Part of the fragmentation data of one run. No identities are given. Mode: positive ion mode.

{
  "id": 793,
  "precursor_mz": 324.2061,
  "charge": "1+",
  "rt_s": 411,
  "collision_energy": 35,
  "mz": [268.227, 269.240, 306.934],
  "intensity": [37, 100, 4]
}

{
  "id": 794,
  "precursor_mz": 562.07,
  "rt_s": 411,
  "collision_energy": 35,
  "mz": [219.905, 224.981, 390.393, 400.453, 403.272, 488.750, 490.225, 513.154, 514.126, 515.120, 519.487, 520.847, 531.916, 543.764, 553.279],
  "intensity": [18, 32, 37, 58, 16, 40, 9, 41, 17, 24, 82, 17, 39, 49, 100]
}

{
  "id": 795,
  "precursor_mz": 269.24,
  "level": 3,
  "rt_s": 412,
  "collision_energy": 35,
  "mz": [212.116, 213.163, 253.388],
  "intensity": [22, 100, 11]
}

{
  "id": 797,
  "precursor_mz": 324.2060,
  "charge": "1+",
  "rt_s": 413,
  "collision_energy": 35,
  "mz": [212.021, 268.175],
  "intensity": [3, 100]
}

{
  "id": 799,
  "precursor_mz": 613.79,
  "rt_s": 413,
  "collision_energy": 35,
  "mz": [408.428],
  "intensity": [100]
}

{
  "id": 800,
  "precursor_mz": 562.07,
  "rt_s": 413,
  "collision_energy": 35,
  "mz": [278.929, 294.259, 472.007, 502.055, 510.054, 513.020, 516.170, 520.834, 526.475, 543.807, 544.747],
  "intensity": [15, 28, 19, 100, 33, 14, 17, 46, 33, 8, 26]
}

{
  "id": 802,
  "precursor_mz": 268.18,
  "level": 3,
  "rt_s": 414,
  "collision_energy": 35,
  "mz": [212.102, 252.155],
  "intensity": [100, 6]
}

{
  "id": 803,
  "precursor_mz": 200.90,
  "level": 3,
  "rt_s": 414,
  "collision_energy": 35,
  "mz": [141.859, 154.935],
  "intensity": [27, 100]
}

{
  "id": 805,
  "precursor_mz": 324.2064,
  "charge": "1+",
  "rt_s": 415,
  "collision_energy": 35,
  "mz": [268.177],
  "intensity": [100]
}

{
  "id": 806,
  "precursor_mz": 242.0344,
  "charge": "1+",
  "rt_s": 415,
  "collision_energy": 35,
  "mz": [200.867, 223.171, 224.234],
  "intensity": [100, 5, 5]
}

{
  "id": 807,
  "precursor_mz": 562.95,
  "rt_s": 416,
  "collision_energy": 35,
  "mz": [250.102, 339.979, 541.607],
  "intensity": [100, 35, 17]
}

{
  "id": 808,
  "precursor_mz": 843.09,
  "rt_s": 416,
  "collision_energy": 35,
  "mz": [711.694],
  "intensity": [100]
}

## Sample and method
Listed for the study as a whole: food metagenome, blank sample
MS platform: LTQ-FT (Thermo Fisher Scientific)
Run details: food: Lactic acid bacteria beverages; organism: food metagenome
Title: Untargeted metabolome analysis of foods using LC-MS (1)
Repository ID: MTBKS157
